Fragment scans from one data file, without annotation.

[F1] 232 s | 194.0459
150.0560:100.00, 194.0459:36.91
